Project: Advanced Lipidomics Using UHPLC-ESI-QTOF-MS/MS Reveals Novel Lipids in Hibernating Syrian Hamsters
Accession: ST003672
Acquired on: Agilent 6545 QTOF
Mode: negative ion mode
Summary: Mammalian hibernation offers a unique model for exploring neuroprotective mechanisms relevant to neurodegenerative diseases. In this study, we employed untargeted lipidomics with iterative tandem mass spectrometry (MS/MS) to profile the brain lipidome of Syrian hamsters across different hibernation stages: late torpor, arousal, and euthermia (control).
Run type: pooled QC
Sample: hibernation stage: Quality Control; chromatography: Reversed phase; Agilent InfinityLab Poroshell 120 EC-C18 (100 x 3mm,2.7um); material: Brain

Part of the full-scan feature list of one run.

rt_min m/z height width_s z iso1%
0.70 401.051 3.0e3 2 - -
0.70 382.100 2.2e3 3 - -
0.70 246.989 1.6e3 2 - -
0.70 439.090 1.5e3 2 - -
0.70 142.051 1.5e3 4 - -
0.70 100.077 1.1e3 3 - -
0.70 281.045 9.7e2 3 - -
0.70 271.991 9.3e2 2 - -
0.70 425.072 8.7e2 3 - -
0.70 243.027 7.9e2 2 - -
0.71 549.132 6.1e3 2 - -
0.71 241.012 5.6e3 2 - -
0.71 112.040 5.4e3 3 - -
0.71 333.059 5.0e3 2 - -
0.71 612.189 4.7e3 2 - -
0.71 207.014 4.1e3 2 - -
0.71 161.006 2.8e3 2 - -
0.71 439.049 2.7e3 3 1 28
0.71 315.080 2.6e3 2 - -
0.71 445.053 2.2e3 2 - -
0.71 230.103 2.0e3 2 - -
0.71 253.050 1.9e3 2 - -
0.71 392.063 1.9e3 2 - -
0.71 238.003 1.5e3 2 - -
0.71 226.002 1.5e3 2 - -
0.71 254.034 1.5e3 2 - -
0.71 270.028 1.4e3 2 - -
0.71 396.054 1.4e3 3 - -
0.71 411.053 1.3e3 3 - -
0.71 244.046 1.2e3 3 - -
0.71 275.088 1.2e3 3 - -
0.71 224.023 1.1e3 4 - -
0.71 202.072 9.8e2 3 - -
0.71 297.073 9.2e2 3 - -
0.71 381.044 9.1e2 2 - -
0.71 377.135 8.0e2 3 - -
0.72 339.032 5.5e3 2 - -
0.72 129.019 5.4e3 3 - -
0.72 290.088 4.8e3 2 - -
0.72 294.080 4.6e3 2 - -
0.72 163.023 4.1e3 2 - -
0.72 268.012 3.9e3 2 - -
0.72 441.066 3.9e3 1 - -
0.72 292.050 3.8e3 2 - -
0.72 278.088 3.7e3 2 - -
0.72 155.046 3.6e3 3 - -
0.72 117.019 3.5e3 3 - -
0.72 218.066 3.4e3 3 - -
0.72 170.045 3.4e3 2 - -
0.72 147.030 3.4e3 3 - -
0.72 106.981 3.2e3 2 - -
0.72 283.067 3.1e3 2 - -
0.72 260.078 3.0e3 2 - -
0.72 300.045 2.8e3 3 - -
0.72 196.028 2.8e3 1 - -
0.72 182.012 2.8e3 2 - -
0.72 290.035 2.7e3 2 - -
0.72 311.038 2.6e3 2 - -
0.72 144.067 2.6e3 4 - -
0.72 442.072 2.4e3 2 - -
0.72 428.056 2.4e3 2 - -
0.72 171.003 2.4e3 2 - -
0.72 200.056 2.3e3 3 - -
0.72 289.033 2.0e3 2 - -
0.72 196.972 1.8e3 2 - -
0.72 446.097 1.8e3 2 - -
0.72 264.072 1.7e3 2 - -
0.72 116.035 1.7e3 2 - -
0.72 274.103 1.6e3 2 - -
0.72 267.011 1.6e3 2 - -
0.72 330.043 1.6e3 2 - -
0.72 235.987 1.5e3 2 - -
0.72 320.056 1.5e3 3 - -
0.72 1043.971 1.5e3 1 - -
0.72 192.033 1.4e3 2 - -
0.72 1049.036 1.4e3 2 - -
0.72 323.052 1.4e3 3 - -
0.72 316.017 1.4e3 2 - -
0.72 193.033 1.1e3 2 - -
0.72 204.051 1.1e3 3 - -
0.72 202.036 1.0e3 7 - -
0.72 162.044 1.0e3 2 - -
0.72 422.109 9.8e2 2 - -
0.72 126.056 9.7e2 2 - -
0.72 183.028 8.9e2 3 - -
0.72 181.016 8.3e2 3 - -
0.72 112.076 8.0e2 3 - -
0.73 143.082 6.3e3 2 - -
0.73 144.030 5.8e3 2 - -
0.73 191.019 5.6e3 2 - -
0.73 172.989 4.8e3 2 - -
0.73 301.065 4.1e3 2 - -
0.73 169.062 3.7e3 2 - -
0.73 138.056 3.5e3 3 - -
0.73 182.045 3.5e3 5 - -
0.73 184.072 3.4e3 2 - -
0.73 140.083 3.3e3 2 - -
0.73 101.072 2.8e3 7 - -
0.73 131.034 2.4e3 4 - -
0.73 214.048 1.9e3 3 - -
